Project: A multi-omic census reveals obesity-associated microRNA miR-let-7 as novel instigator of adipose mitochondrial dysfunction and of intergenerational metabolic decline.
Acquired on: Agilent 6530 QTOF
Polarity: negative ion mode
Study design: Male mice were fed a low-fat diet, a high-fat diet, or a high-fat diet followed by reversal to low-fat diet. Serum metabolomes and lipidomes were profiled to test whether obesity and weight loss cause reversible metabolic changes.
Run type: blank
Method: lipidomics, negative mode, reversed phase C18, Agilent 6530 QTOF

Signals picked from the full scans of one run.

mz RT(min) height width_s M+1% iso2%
209.006 9.46 3.0e3 45 - -
695.000 9.46 1.8e3 5 - -
225.016 9.49 1.9e3 7 - -
766.728 9.50 2.4e3 7 55 23
269.087 9.51 1.9e3 5 - -
305.164 9.57 2.4e3 10 - -
335.035 9.60 2.2e3 67 - -
220.999 9.60 1.9e3 31 - -
151.000 9.62 1.8e3 49 - -
449.000 9.64 2.5e3 109 - -
447.029 9.64 2.0e3 29 - -
225.019 9.66 2.1e3 4 - -
365.031 9.68 2.4e3 22 - -
218.007 9.72 4.8e3 406 - -
505.000 9.72 1.8e3 95 - -
695.007 9.75 2.2e3 213 - -
174.003 9.75 1.8e3 32 - -
449.004 9.76 2.0e3 15 - -
766.728 9.77 2.3e3 7 55 -
155.002 9.78 2.7e3 39 - -
447.027 9.78 1.9e3 5 - -
297.084 9.78 1.8e3 32 - -
265.148 9.79 2.2e3 18 - -
253.032 9.79 1.8e3 14 - -
219.007 9.80 2.0e3 16 - -
305.215 9.80 2.5e3 37 - -
810.754 9.80 1.9e3 10 72 41
209.006 9.82 3.0e3 98 - -
171.099 9.82 1.9e3 26 - -
277.184 9.83 1.8e3 22 - -
305.164 9.84 2.3e3 3 - -
531.004 9.84 2.1e3 120 - -
203.028 9.87 2.0e3 20 - -
217.122 9.88 2.6e3 16 - -
285.182 9.89 2.4e3 24 - -
335.035 9.90 2.1e3 10 - -
447.033 9.92 2.1e3 9 - -
505.003 9.92 1.9e3 5 - -
321.002 9.94 2.9e3 29 - -
240.980 9.97 1.9e3 34 - -
358.997 10.01 2.8e3 249 - -
449.006 10.04 2.3e3 3 - -
365.031 10.06 1.9e3 11 - -
121.033 10.08 2.0e3 81 - -
233.032 10.09 1.8e3 6 - -
305.163 10.09 2.5e3 6 - -
305.219 10.13 2.5e3 3 - -
240.981 10.15 1.9e3 11 - -
217.122 10.17 2.8e3 18 - -
288.017 10.17 2.0e3 3 - -
447.026 10.18 1.8e3 10 - -
376.102 10.23 1.8e3 110 - -
101.004 10.24 3.0e3 20 - -
447.032 10.24 2.0e3 15 - -
288.026 10.26 1.8e3 7 - -
305.164 10.27 2.8e3 6 - -
364.978 10.27 1.8e3 25 - -
307.028 10.33 1.8e3 20 - -
288.013 10.33 2.2e3 3 - -
422.131 10.34 3.1e3 197 - -
225.019 10.35 1.8e3 6 - -
225.015 10.40 1.8e3 6 - -
321.002 10.44 3.1e3 34 - -
240.981 10.46 1.8e3 27 - -
159.080 10.48 1.9e3 6 - -
297.087 10.48 1.8e3 5 - -
217.123 10.49 2.6e3 9 - -
155.007 10.49 2.5e3 5 - -
602.977 10.49 1.8e3 55 - -
288.014 10.51 2.0e3 5 - -
225.021 10.52 2.0e3 6 - -
305.163 10.54 2.8e3 5 - -
335.035 10.54 2.3e3 41 - -
101.003 10.57 2.8e3 21 - -
277.185 10.57 2.1e3 40 - -
227.202 10.57 1.8e3 58 - -
288.017 10.57 2.2e3 11 - -
225.017 10.61 1.8e3 9 - -
253.033 10.62 2.0e3 42 - -
776.615 10.62 2.1e3 16 - -
447.027 10.64 2.5e3 23 - -
389.290 10.64 2.3e3 420 - -
523.003 10.65 2.1e3 74 - -
775.612 10.68 3.3e3 18 - -
983.005 10.70 1.8e3 183 - -
389.029 10.71 1.9e3 23 - -
217.121 10.74 2.6e3 7 - -
387.187 10.74 2.1e3 5 - -
539.000 10.75 3.5e3 330 - -
389.026 10.77 1.8e3 3 - -
341.111 10.78 1.9e3 30 - -
447.025 10.79 2.2e3 2 - -
335.036 10.81 2.5e3 68 - -
253.032 10.81 1.9e3 10 - -
356.967 10.82 1.8e3 97 - -
447.032 10.83 2.2e3 4 - -
364.979 10.86 1.9e3 23 - -
101.002 10.87 2.6e3 17 - -
613.006 10.88 2.5e3 282 - -
365.031 10.91 2.4e3 55 - -
277.183 10.91 2.1e3 4 - -
687.004 10.91 1.8e3 77 - -
511.350 10.92 1.9e3 125 - -
217.122 10.93 2.7e3 4 - -
376.102 10.94 2.1e3 22 - -
400.146 10.96 2.5e3 311 - -
283.033 11.00 3.7e3 105 - -
217.122 11.00 2.6e3 4 - -
499.039 11.00 1.9e3 3 - -
225.018 11.02 1.9e3 4 - -
233.032 11.02 1.9e3 11 - -
101.003 11.03 2.5e3 24 - -
365.026 11.04 2.3e3 3 - -
309.178 11.04 2.0e3 22 - -
253.036 11.05 1.8e3 4 - -
364.978 11.07 2.0e3 9 - -
301.008 11.10 1.8e3 26 - -
447.025 11.10 2.4e3 11 - -
217.122 11.12 2.3e3 5 - -
387.200 11.12 2.2e3 4 - -
523.003 11.12 2.1e3 43 - -
1053.888 11.13 3.3e3 6 76 -
321.002 11.14 3.2e3 48 - -
307.030 11.15 2.0e3 10 - -
198.976 11.15 1.8e3 46 - -
520.967 11.15 2.1e3 20 - -
198.976 11.20 1.8e3 19 - -
307.028 11.20 2.2e3 11 - -
155.002 11.22 2.8e3 30 - -
309.181 11.24 1.9e3 6 - -
240.098 11.25 1.8e3 58 - -
447.034 11.27 2.2e3 11 - -
311.169 11.29 1.9e3 46 - -
155.002 11.32 2.9e3 7 - -
101.000 11.33 2.5e3 18 - -
240.101 11.33 1.8e3 6 - -
225.020 11.37 2.1e3 15 - -
341.111 11.38 2.0e3 45 - -
447.026 11.39 2.6e3 14 - -
376.102 11.39 1.8e3 42 - -
293.179 11.39 3.9e3 265 - -
365.031 11.40 2.3e3 18 - -
253.034 11.43 2.1e3 35 - -
309.178 11.44 2.1e3 32 - -
265.149 11.44 2.9e3 133 - -
288.014 11.44 2.5e3 6 - -
389.030 11.45 1.9e3 42 - -
449.007 11.49 2.1e3 18 - -
209.007 11.50 2.4e3 100 - -
288.018 11.51 2.6e3 8 - -
159.078 11.51 2.4e3 9 - -
447.032 11.52 2.8e3 2 - -
421.159 11.52 1.8e3 29 - -
155.002 11.53 2.7e3 7 - -
155.004 11.55 2.6e3 4 - -
225.022 11.55 2.1e3 16 - -
305.218 11.57 3.8e3 7 - -
422.132 11.57 2.8e3 86 - -
447.031 11.58 2.5e3 3 34 -
531.008 11.59 1.9e3 9 - -
198.978 11.62 1.9e3 6 - -
253.035 11.63 1.8e3 8 - -
321.003 11.64 3.2e3 24 - -
447.028 11.65 2.7e3 3 - -
642.996 11.65 1.8e3 208 - -
253.032 11.66 1.8e3 6 - -
441.000 11.68 2.4e3 139 - -
155.006 11.70 2.6e3 3 - -
225.020 11.70 1.8e3 5 - -
282.977 11.72 1.8e3 37 - -
283.034 11.73 3.4e3 39 - -
217.122 11.75 2.4e3 9 - -
256.238 11.77 2.2e3 197 - -
447.022 11.78 2.6e3 22 - -
233.031 11.78 1.9e3 46 - -
469.203 11.79 1.9e3 11 - -
447.030 11.80 2.9e3 6 - -
253.033 11.81 2.1e3 5 - -
321.004 11.83 3.1e3 5 - -
499.037 11.84 2.0e3 61 - -
217.122 11.86 2.2e3 5 - -
283.034 11.89 3.2e3 31 - -
159.080 11.89 2.3e3 5 - -
198.977 11.89 1.9e3 15 - -
472.007 11.94 1.8e3 83 - -
382.014 11.95 3.1e3 295 31 -
365.031 11.96 2.5e3 37 - -
358.998 11.98 2.9e3 148 - -
499.042 11.98 2.0e3 5 - -
449.007 11.99 2.1e3 22 - -
253.034 11.99 2.0e3 7 - -
217.126 12.02 2.3e3 5 - -
553.032 12.07 1.9e3 93 - -
288.014 12.08 3.1e3 4 - -
447.023 12.12 2.7e3 11 - -
422.135 12.12 1.9e3 4 - -
217.122 12.13 2.0e3 4 - -
441.001 12.14 2.2e3 7 - -
520.969 12.14 2.2e3 61 - -
287.994 12.16 3.0e3 3 - -
